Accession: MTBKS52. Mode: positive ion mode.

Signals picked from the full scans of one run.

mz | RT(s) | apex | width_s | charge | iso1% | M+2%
1163.271 | 216 | 1.2e2 | 2 | - | - | -
613.122 | 216 | 9.9e1 | 4 | 1 | 39 | -
1215.175 | 216 | 9.4e1 | 2 | - | - | -
608.087 | 216 | 9.0e1 | 4 | 2 | 55 | -
603.114 | 216 | 8.3e1 | 4 | 1 | 36 | -
580.128 | 217 | 1.6e2 | 5 | - | - | -
436.162 | 217 | 1.1e2 | 7 | - | - | -
177.049 | 219 | 1.5e2 | 3 | 1 | 12 | -
449.096 | 220 | 2.6e2 | 4 | 1 | 26 | -
467.106 | 220 | 2.1e2 | 4 | 1 | 22 | -
595.150 | 227 | 5.5e2 | 4 | 1 | 37 | 13
406.156 | 228 | 2.4e2 | 12 | 1 | 28 | -
583.140 | 228 | 9.0e2 | 7 | - | - | -
293.111 | 228 | 1.2e2 | 3 | - | - | -
1215.186 | 228 | 9.4e1 | 6 | - | - | -
580.125 | 229 | 2.1e2 | 7 | - | - | -
603.120 | 229 | 8.3e1 | 3 | - | - | -
406.152 | 230 | 2.5e2 | 6 | 1 | 28 | -
408.168 | 231 | 3.6e2 | 3 | 1 | 28 | -
579.127 | 231 | 9.1e1 | 4 | - | - | -
582.138 | 231 | 2.9e3 | 7 | - | - | -
563.123 | 231 | 2.7e2 | 6 | - | - | -
584.138 | 231 | 2.1e2 | 6 | 1 | 30 | -
613.125 | 231 | 1.6e2 | 5 | - | - | -
1741.376 | 231 | 1.1e2 | 3 | - | - | -
603.113 | 231 | 1.1e2 | 3 | 1 | 32 | -
634.044 | 231 | 8.6e1 | 6 | - | - | -
564.135 | 231 | 8.5e1 | 4 | - | - | -
1161.266 | 232 | 3.9e2 | 3 | 1 | 55 | 20
245.180 | 232 | 1.6e2 | 3 | - | - | -
1146.266 | 233 | 1.4e2 | 3 | - | - | -
422.147 | 233 | 9.7e1 | 3 | - | - | -
566.141 | 233 | 2.8e3 | 3 | 1 | 30 | -
547.125 | 233 | 2.6e2 | 3 | - | - | -
612.146 | 235 | 5.6e3 | 4 | 1 | 36 | 10
1221.278 | 235 | 5.3e2 | 4 | 1 | 58 | 27
1831.411 | 235 | 2.1e2 | 3 | - | - | -
449.095 | 236 | 4.7e2 | 3 | 1 | 25 | -
643.135 | 236 | 1.9e2 | 5 | 1 | 33 | -
612.715 | 236 | 1.8e2 | 2 | - | - | -
664.052 | 236 | 1.6e2 | 4 | - | - | -
1274.192 | 236 | 1.4e2 | 4 | 1 | 93 | 49
610.137 | 236 | 3.2e2 | 5 | - | - | -
609.131 | 236 | 1.8e2 | 4 | - | - | -
664.060 | 236 | 1.5e2 | 5 | - | - | -
665.059 | 236 | 1.3e2 | 4 | 1 | 38 | -
633.124 | 236 | 1.3e2 | 4 | - | - | -
515.124 | 237 | 1.6e2 | 3 | - | - | -
757.194 | 238 | 2.2e2 | 3 | 1 | 38 | -
422.152 | 239 | 9.6e1 | 4 | 1 | 25 | -
595.150 | 240 | 5.6e2 | 3 | 1 | 32 | -
337.049 | 241 | 1.5e2 | 5 | - | - | -
209.149 | 242 | 1.2e2 | 3 | - | - | -
610.240 | 242 | 9.5e1 | 3 | - | - | -
652.794 | 242 | 1.6e2 | 3 | 2 | 77 | -
245.180 | 244 | 2.7e2 | 3 | - | - | -
566.140 | 244 | 2.5e3 | 3 | 1 | 29 | 7
547.131 | 244 | 2.1e2 | 3 | - | - | -
433.099 | 244 | 8.9e1 | 5 | - | - | -
565.129 | 245 | 5.0e3 | 4 | - | - | -
340.059 | 245 | 1.2e3 | 3 | - | - | -
341.071 | 245 | 3.3e2 | 4 | - | - | -
727.187 | 245 | 2.1e2 | 4 | - | - | -
677.118 | 245 | 1.9e2 | 2 | - | - | -
1068.082 | 245 | 1.8e2 | 3 | 1 | 85 | -
730.023 | 246 | 2.6e2 | 4 | 1 | 62 | -
787.207 | 246 | 1.6e2 | 3 | 1 | 50 | -
434.008 | 246 | 8.5e1 | 4 | - | - | -
610.247 | 247 | 8.5e1 | 12 | - | - | -
450.098 | 247 | 1.1e3 | 3 | 1 | 30 | -
431.086 | 247 | 1.2e2 | 2 | 1 | 29 | -
587.124 | 249 | 1.4e2 | 4 | 1 | 38 | -
773.169 | 249 | 1.4e2 | 4 | - | - | -
618.052 | 249 | 8.8e1 | 3 | - | - | -
566.141 | 250 | 3.9e3 | 4 | 1 | 32 | 7
547.124 | 250 | 4.7e2 | 4 | 1 | 29 | -
1129.271 | 250 | 2.6e2 | 3 | - | - | -
1693.414 | 250 | 1.9e2 | 3 | 1 | 83 | -
1182.188 | 250 | 1.2e2 | 5 | 1 | 84 | 57
1151.259 | 250 | 9.9e1 | 3 | 1 | 58 | -
547.129 | 250 | 4.4e2 | 4 | 1 | 30 | -
159.098 | 252 | 8.5e1 | 3 | - | - | -
237.183 | 256 | 1.0e2 | 4 | - | - | -
596.148 | 257 | 6.5e3 | 4 | - | - | -
597.159 | 257 | 2.8e3 | 4 | 1 | 24 | -
433.099 | 257 | 8.7e2 | 4 | - | - | -
595.853 | 257 | 3.3e2 | 2 | - | - | -
1242.202 | 257 | 2.2e2 | 4 | 1 | 88 | 43
1783.439 | 257 | 1.5e2 | 3 | 1 | 99 | 56
596.710 | 258 | 2.6e2 | 4 | - | - | -
1211.278 | 258 | 1.3e2 | 4 | - | - | -
1189.287 | 258 | 1.1e2 | 4 | 1 | 67 | -
617.132 | 258 | 1.6e2 | 6 | - | - | -
649.067 | 259 | 1.7e2 | 5 | 1 | 34 | -
480.208 | 261 | 1.1e3 | 3 | 1 | 27 | -
757.175 | 263 | 6.9e3 | 4 | 1 | 48 | 16
779.155 | 263 | 1.0e2 | 4 | - | - | -
337.050 | 263 | 8.6e1 | 3 | - | - | -
565.142 | 264 | 5.0e2 | 4 | 1 | 32 | -
179.067 | 264 | 1.2e2 | 4 | - | - | -
626.160 | 265 | 6.2e3 | 4 | 1 | 36 | 10
787.187 | 265 | 4.7e3 | 4 | 1 | 39 | 13
482.223 | 265 | 5.6e2 | 3 | - | - | -
463.109 | 265 | 3.9e2 | 4 | 1 | 27 | -
1249.307 | 265 | 9.0e1 | 3 | 1 | 79 | -
678.073 | 266 | 1.6e2 | 3 | - | - | -
647.141 | 266 | 1.4e2 | 5 | 1 | 32 | -
1411.334 | 266 | 1.4e2 | 3 | 1 | 82 | 31
1302.216 | 266 | 1.2e2 | 4 | 1 | 99 | -
625.884 | 266 | 9.0e1 | 4 | - | - | -
679.073 | 267 | 1.4e2 | 4 | - | - | -
579.159 | 267 | 1.1e2 | 5 | - | - | -
480.207 | 268 | 9.3e2 | 3 | 1 | 32 | -
771.189 | 270 | 1.2e2 | 3 | 1 | 51 | -
737.054 | 270 | 9.7e1 | 4 | 3 | 68 | -
482.224 | 270 | 4.9e2 | 3 | 1 | 25 | -
801.197 | 271 | 1.2e2 | 3 | 1 | 37 | -
653.119 | 271 | 1.7e2 | 4 | 1 | 37 | -
683.125 | 272 | 1.6e3 | 3 | 1 | 31 | 11
279.164 | 273 | 1.5e2 | 3 | 1 | 23 | -
433.099 | 273 | 9.9e2 | 4 | 1 | 27 | 7
757.178 | 275 | 3.5e2 | 3 | - | - | -
788.188 | 276 | 9.7e1 | 4 | - | - | -
609.163 | 276 | 8.8e1 | 3 | - | - | -
347.159 | 278 | 2.7e2 | 4 | 1 | 20 | -
339.061 | 279 | 6.1e2 | 3 | - | - | -
358.135 | 279 | 9.1e1 | 3 | - | - | -
503.174 | 280 | 1.1e3 | 3 | 1 | 29 | -
311.119 | 280 | 3.2e2 | 3 | - | - | -
341.129 | 280 | 2.5e2 | 4 | - | - | -
323.119 | 280 | 2.3e2 | 3 | 1 | 22 | -
669.153 | 280 | 2.1e2 | 3 | - | - | -
538.211 | 280 | 1.7e2 | 4 | - | - | -
520.179 | 280 | 1.4e2 | 3 | - | - | -
543.170 | 280 | 1.4e2 | 3 | - | - | -
757.178 | 280 | 7.0e2 | 3 | 1 | 36 | 11
593.135 | 280 | 1.8e2 | 3 | 1 | 39 | -
609.166 | 281 | 1.0e2 | 3 | - | - | -
147.038 | 281 | 3.2e2 | 4 | 1 | 15 | -
787.190 | 281 | 2.4e2 | 4 | 1 | 36 | -
463.109 | 283 | 9.6e2 | 3 | 1 | 27 | -
449.094 | 284 | 8.3e2 | 3 | 1 | 25 | -
339.065 | 285 | 2.9e2 | 4 | - | - | -
831.211 | 285 | 8.3e1 | 3 | 1 | 39 | -
479.102 | 286 | 3.1e2 | 4 | 1 | 26 | -
655.167 | 286 | 1.6e2 | 4 | 1 | 40 | -
321.053 | 286 | 2.7e2 | 4 | 1 | 20 | -
577.139 | 289 | 1.2e2 | 11 | 1 | 35 | -
147.040 | 290 | 1.5e2 | 4 | - | - | -
801.189 | 291 | 1.0e4 | 4 | - | - | -
802.205 | 291 | 3.7e3 | 3 | 1 | 33 | 9
741.174 | 292 | 7.9e3 | 4 | 1 | 39 | 12
493.117 | 292 | 1.3e3 | 4 | 1 | 29 | 9
331.068 | 292 | 1.3e3 | 3 | 1 | 22 | -
1263.303 | 292 | 1.0e2 | 3 | 1 | 65 | -
772.191 | 293 | 6.6e3 | 4 | 1 | 31 | 9
1541.375 | 293 | 1.2e2 | 3 | 1 | 89 | -
793.173 | 293 | 1.4e2 | 5 | 1 | 62 | -
825.103 | 293 | 1.2e2 | 4 | 1 | 33 | -
824.111 | 293 | 1.1e2 | 4 | - | - | -
775.633 | 294 | 8.6e1 | 4 | - | - | -
655.168 | 295 | 7.2e2 | 4 | 1 | 31 | -
385.117 | 295 | 1.3e2 | 4 | 1 | 26 | -
509.114 | 295 | 1.2e2 | 4 | 1 | 33 | -
301.064 | 295 | 1.1e2 | 3 | 1 | 15 | -
207.060 | 297 | 1.4e2 | 3 | - | - | -
595.148 | 297 | 1.1e2 | 16 | - | - | -
567.151 | 298 | 1.3e2 | 3 | 1 | 36 | -
347.067 | 299 | 2.3e2 | 4 | 1 | 22 | -
671.165 | 299 | 2.9e2 | 3 | 1 | 41 | 13
639.171 | 302 | 2.9e3 | 3 | 1 | 32 | 10
655.158 | 303 | 9.8e1 | 5 | - | - | -
655.178 | 304 | 1.0e2 | 4 | - | - | -
609.166 | 304 | 1.9e2 | 3 | 1 | 35 | -
347.067 | 305 | 2.3e2 | 2 | 1 | 24 | -
509.115 | 305 | 1.8e2 | 3 | 1 | 29 | -
577.139 | 306 | 8.4e2 | 4 | 1 | 29 | 10
447.172 | 306 | 1.3e2 | 4 | - | - | -
625.159 | 307 | 7.2e2 | 3 | 1 | 34 | 9
741.182 | 308 | 1.3e3 | 3 | 1 | 40 | 14
787.188 | 308 | 1.1e2 | 3 | 1 | 34 | 17
801.201 | 309 | 2.7e2 | 4 | 1 | 42 | -
771.191 | 310 | 1.1e3 | 4 | 1 | 41 | 14
639.174 | 311 | 1.4e2 | 4 | - | - | -
503.174 | 313 | 1.2e2 | 2 | - | - | -
209.148 | 314 | 9.9e1 | 3 | - | - | -
353.075 | 314 | 6.2e2 | 3 | - | - | -
354.083 | 315 | 1.3e2 | 3 | - | - | -
859.166 | 316 | 6.8e2 | 4 | 1 | 41 | -
493.094 | 318 | 4.8e3 | 2 | - | - | -
985.234 | 318 | 3.0e3 | 3 | 1 | 47 | 18
494.112 | 318 | 2.5e3 | 6 | - | - | -
495.126 | 318 | 8.2e2 | 4 | - | - | -
331.071 | 318 | 1.8e2 | 4 | 1 | 18 | -
522.236 | 318 | 1.4e2 | 3 | - | - | -
1038.146 | 319 | 1.3e2 | 4 | 1 | 93 | -
829.154 | 319 | 1.1e2 | 6 | 1 | 46 | -
463.110 | 320 | 5.5e2 | 4 | 1 | 29 | -
507.100 | 321 | 1.6e2 | 3 | - | - | -
393.177 | 321 | 1.3e2 | 4 | - | - | -
191.137 | 321 | 1.3e2 | 3 | - | - | -
133.096 | 321 | 9.7e1 | 3 | - | - | -
659.178 | 328 | 2.4e2 | 4 | 1 | 41 | -
719.200 | 328 | 1.9e2 | 4 | - | - | -
491.105 | 328 | 9.5e1 | 3 | 1 | 37 | -
744.194 | 330 | 1.5e2 | 5 | - | - | -
831.208 | 330 | 7.8e2 | 4 | 1 | 40 | 14
493.118 | 331 | 1.1e3 | 4 | 1 | 29 | 7
745.183 | 331 | 1.6e2 | 4 | - | - | -
689.187 | 332 | 1.4e3 | 4 | 1 | 37 | 11
801.206 | 334 | 1.4e2 | 4 | - | - | -
659.179 | 338 | 4.0e2 | 4 | 1 | 39 | -
719.197 | 339 | 2.4e2 | 4 | 1 | 40 | 13
803.225 | 340 | 1.1e2 | 4 | - | - | -
801.201 | 340 | 6.9e2 | 4 | 1 | 41 | -
567.155 | 342 | 1.6e2 | 4 | 1 | 33 | -
689.187 | 343 | 1.5e3 | 4 | 1 | 34 | 12
771.194 | 345 | 1.6e2 | 5 | - | - | -
213.143 | 346 | 9.3e1 | 4 | - | - | -
411.024 | 347 | 7.1e2 | 4 | 1 | 23 | -
331.072 | 347 | 1.2e2 | 5 | - | - | -
579.117 | 349 | 2.5e2 | 4 | - | - | -
469.091 | 362 | 9.5e1 | 4 | - | - | -
699.173 | 363 | 2.4e2 | 5 | 1 | 47 | 11
469.099 | 363 | 9.4e1 | 4 | - | - | -
775.187 | 364 | 8.3e1 | 5 | - | - | -
659.179 | 365 | 1.5e2 | 4 | - | - | -
689.188 | 368 | 2.1e2 | 6 | 1 | 39 | 13
689.186 | 377 | 1.1e2 | 5 | 1 | 45 | -
399.185 | 379 | 1.5e2 | 4 | - | - | -
430.119 | 379 | 1.1e2 | 5 | - | - | -
179.138 | 379 | 8.4e1 | 3 | - | - | -
669.162 | 381 | 1.1e2 | 4 | 1 | 34 | 12
447.208 | 382 | 9.4e1 | 3 | - | - | -
158.956 | 383 | 1.1e2 | 4 | - | - | -
547.276 | 385 | 8.5e1 | 5 | - | - | -
419.084 | 388 | 9.1e1 | 5 | - | - | -
599.289 | 420 | 1.2e2 | 5 | - | - | -
497.129 | 421 | 9.2e1 | 6 | - | - | -
331.069 | 424 | 7.3e2 | 6 | 1 | 21 | -
527.139 | 426 | 3.6e2 | 5 | 1 | 32 | -
351.203 | 429 | 4.7e2 | 5 | 1 | 25 | -
275.191 | 429 | 4.3e2 | 5 | 1 | 29 | -
293.202 | 429 | 2.7e2 | 5 | 1 | 25 | -
364.123 | 429 | 1.7e2 | 6 | 1 | 29 | -
711.356 | 429 | 1.3e2 | 4 | - | - | -
195.131 | 430 | 1.5e2 | 4 | - | - | -
497.131 | 432 | 8.3e1 | 5 | 1 | 32 | -
527.140 | 437 | 2.3e2 | 6 | 1 | 33 | -
266.054 | 454 | 8.5e1 | 5 | - | - | -
714.383 | 455 | 2.3e2 | 3 | 1 | 67 | -
353.219 | 455 | 5.2e2 | 6 | 1 | 23 | -
295.218 | 455 | 3.0e2 | 5 | 1 | 21 | -
277.207 | 455 | 2.0e2 | 6 | 1 | 21 | -
195.132 | 456 | 2.3e2 | 5 | - | - | -
366.140 | 456 | 8.9e1 | 6 | - | - | -
598.298 | 460 | 2.0e2 | 4 | - | - | -
599.305 | 460 | 1.3e2 | 4 | - | - | -
482.218 | 461 | 6.1e2 | 5 | - | - | -
179.134 | 461 | 5.9e2 | 7 | - | - | -
161.124 | 461 | 4.9e2 | 6 | 1 | 19 | -
271.080 | 461 | 1.4e2 | 3 | - | - | -
237.139 | 461 | 1.2e2 | 7 | - | - | -
483.225 | 461 | 3.2e2 | 3 | 1 | 29 | 47
197.146 | 461 | 2.2e2 | 7 | 1 | 15 | -
180.140 | 461 | 1.2e2 | 6 | - | - | -
271.076 | 461 | 1.2e2 | 5 | - | - | -
279.084 | 462 | 1.5e2 | 9 | - | - | -
269.076 | 463 | 1.7e2 | 7 | - | - | -
238.058 | 463 | 1.5e2 | 8 | 1 | 24 | -
257.222 | 474 | 9.1e1 | 9 | - | - | -
549.288 | 475 | 5.6e2 | 8 | 1 | 33 | 8
567.303 | 475 | 2.6e2 | 5 | 1 | 32 | -
607.291 | 475 | 1.9e2 | 9 | 1 | 37 | -
531.278 | 475 | 1.2e2 | 8 | - | - | -
567.298 | 476 | 2.5e2 | 9 | 1 | 36 | -
638.220 | 476 | 1.5e2 | 8 | 1 | 66 | -
158.957 | 496 | 1.4e2 | 80 | - | - | -
387.167 | 542 | 1.1e3 | 15 | - | - | -
409.151 | 542 | 4.1e2 | 15 | 1 | 28 | -
418.212 | 542 | 2.5e2 | 14 | - | - | -
432.228 | 542 | 2.1e2 | 17 | 1 | 29 | -
795.307 | 543 | 1.3e2 | 9 | - | - | -
121.062 | 543 | 9.0e1 | 15 | 1 | 10 | -
404.197 | 543 | 1.6e2 | 11 | 1 | 33 | -
795.317 | 543 | 1.3e2 | 14 | 1 | 56 | 21
105.067 | 544 | 1.3e2 | 15 | - | - | -
466.210 | 544 | 1.1e2 | 6 | - | - | -
388.173 | 544 | 3.0e2 | 16 | - | - | -
158.958 | 561 | 1.2e2 | 84 | - | - | -
158.955 | 576 | 1.1e2 | 6 | - | - | -
337.227 | 611 | 1.7e2 | 20 | 1 | 24 | -
699.341 | 612 | 1.5e2 | 11 | - | - | -
353.260 | 613 | 1.4e2 | 7 | - | - | -
381.252 | 618 | 1.9e2 | 15 | 1 | 25 | -
476.267 | 619 | 1.8e2 | 3 | - | - | -
476.266 | 621 | 1.5e2 | 11 | - | - | -
519.316 | 623 | 1.8e2 | 7 | - | - | -
520.272 | 626 | 1.1e2 | 11 | - | - | -
699.337 | 629 | 2.2e2 | 8 | 1 | 41 | -
353.259 | 629 | 2.0e2 | 8 | - | - | -
694.386 | 629 | 9.8e1 | 6 | - | - | -
694.377 | 630 | 9.6e1 | 7 | 1 | 41 | -
381.251 | 631 | 9.6e1 | 3 | - | - | -
158.958 | 632 | 9.3e1 | 59 | - | - | -
353.261 | 633 | 1.0e2 | 15 | - | - | -
476.265 | 634 | 2.6e2 | 12 | 1 | 32 | -
518.309 | 639 | 7.9e2 | 10 | 1 | 33 | -
699.336 | 646 | 8.9e1 | 9 | - | - | -
519.314 | 653 | 1.0e2 | 10 | - | - | -
277.209 | 658 | 1.0e2 | 20 | - | - | -
527.227 | 661 | 9.5e1 | 17 | - | - | -
333.234 | 663 | 2.5e2 | 22 | 1 | 29 | 7
479.284 | 667 | 1.3e2 | 13 | - | - | -
522.282 | 675 | 2.5e2 | 8 | - | - | -
353.260 | 675 | 1.0e2 | 12 | - | - | -
487.234 | 680 | 1.2e2 | 22 | 1 | 31 | -
335.254 | 682 | 1.7e2 | 4 | - | - | -
478.278 | 682 | 8.8e2 | 11 | 1 | 27 | 7
522.298 | 684 | 2.8e2 | 3 | - | - | -
520.322 | 685 | 2.0e3 | 9 | 1 | 34 | -
335.250 | 686 | 1.7e2 | 20 | - | - | -
542.307 | 686 | 1.0e2 | 7 | 1 | 45 | -
579.268 | 686 | 1.4e2 | 21 | 1 | 33 | -
537.290 | 690 | 3.0e2 | 12 | - | - | -
353.258 | 691 | 2.2e2 | 6 | - | - | -
487.230 | 691 | 9.2e1 | 7 | - | - | -
353.261 | 692 | 2.1e2 | 16 | - | - | -
479.284 | 696 | 1.3e2 | 5 | - | - | -
522.290 | 700 | 1.4e2 | 5 | - | - | -
537.285 | 706 | 1.1e2 | 4 | - | - | -
484.376 | 716 | 1.0e2 | 8 | - | - | -
445.301 | 717 | 2.4e2 | 17 | - | - | -
313.229 | 717 | 1.8e2 | 11 | - | - | -
401.277 | 718 | 3.7e2 | 18 | 1 | 26 | -
335.265 | 718 | 2.4e2 | 14 | - | - | -
357.251 | 718 | 3.6e2 | 18 | 1 | 24 | -
440.350 | 718 | 1.2e2 | 18 | - | - | -
379.294 | 719 | 1.2e2 | 5 | - | - | -
379.299 | 720 | 1.0e2 | 7 | - | - | -
454.281 | 723 | 2.1e2 | 6 | 1 | 29 | -
454.287 | 724 | 2.3e2 | 12 | - | - | -
415.291 | 726 | 1.0e2 | 13 | 1 | 34 | -
496.325 | 727 | 7.2e2 | 18 | - | - | -
497.330 | 729 | 2.1e2 | 17 | - | - | -
371.268 | 729 | 1.1e2 | 18 | - | - | -
313.229 | 730 | 1.2e2 | 4 | - | - | -
454.281 | 734 | 1.4e2 | 7 | - | - | -
522.342 | 746 | 2.2e2 | 33 | - | - | -
473.329 | 763 | 9.6e1 | 22 | 1 | 37 | -
429.305 | 764 | 1.2e2 | 11 | - | - | -
429.308 | 767 | 1.2e2 | 16 | - | - | -
385.280 | 773 | 1.0e2 | 8 | - | - | -
385.286 | 774 | 9.2e1 | 5 | - | - | -
337.265 | 786 | 2.1e2 | 26 | - | - | -
457.221 | 790 | 8.7e1 | 21 | - | - | -
447.239 | 804 | 1.3e2 | 27 | - | - | -
539.175 | 804 | 1.0e2 | 25 | - | - | -
312.255 | 806 | 1.1e2 | 18 | - | - | -
311.248 | 807 | 4.5e2 | 28 | - | - | -
465.249 | 808 | 1.8e2 | 26 | 1 | 30 | -
505.239 | 809 | 2.6e2 | 27 | 1 | 27 | -
312.253 | 817 | 9.7e1 | 7 | - | - | -
279.224 | 847 | 2.6e2 | 9 | 1 | 25 | -
335.143 | 848 | 1.2e2 | 7 | - | - | -
311.248 | 857 | 8.3e1 | 5 | - | - | -
465.249 | 858 | 2.5e2 | 38 | - | - | -
311.253 | 862 | 8.8e1 | 15 | 1 | 26 | -
447.238 | 863 | 2.5e2 | 19 | - | - | -
505.240 | 863 | 2.3e2 | 41 | 1 | 29 | -
313.266 | 876 | 1.8e2 | 38 | - | - | -
659.272 | 880 | 2.6e2 | 6 | 1 | 40 | 11
637.287 | 880 | 5.7e2 | 5 | 1 | 38 | 9
654.317 | 880 | 1.1e2 | 5 | 1 | 30 | -
447.238 | 882 | 2.1e2 | 10 | - | - | -
282.270 | 892 | 3.9e2 | 8 | - | - | -
337.158 | 900 | 1.3e2 | 6 | 1 | 17 | 36
376.306 | 901 | 9.5e1 | 4 | - | - | -
313.268 | 905 | 9.5e1 | 3 | - | - | -
143.957 | 906 | 1.2e2 | 43 | - | - | -
141.980 | 907 | 8.7e1 | 20 | - | - | -
507.254 | 908 | 1.7e2 | 42 | 1 | 30 | -
507.257 | 910 | 1.7e2 | 12 | - | - | -
184.981 | 910 | 1.2e2 | 52 | - | - | -
111.012 | 912 | 7.5e2 | 55 | - | - | -
139.984 | 913 | 1.7e2 | 51 | - | - | -
100.505 | 913 | 2.1e2 | 42 | - | - | -
140.991 | 913 | 8.8e1 | 23 | - | - | -
112.011 | 916 | 3.8e2 | 52 | - | - | -
140.989 | 918 | 9.3e1 | 7 | - | - | -
594.257 | 918 | 9.0e1 | 5 | 1 | 26 | -
593.262 | 919 | 2.2e2 | 5 | - | - | -
559.119 | 919 | 1.1e2 | 6 | - | - | -
559.113 | 920 | 1.0e2 | 5 | - | - | -
111.517 | 921 | 1.3e2 | 46 | - | - | -
538.516 | 921 | 8.6e1 | 23 | - | - | -
141.978 | 922 | 8.8e1 | 19 | - | - | -
550.513 | 924 | 1.0e2 | 3 | - | - | -
536.503 | 926 | 1.0e2 | 24 | - | - | -
578.548 | 927 | 9.1e1 | 17 | - | - | -
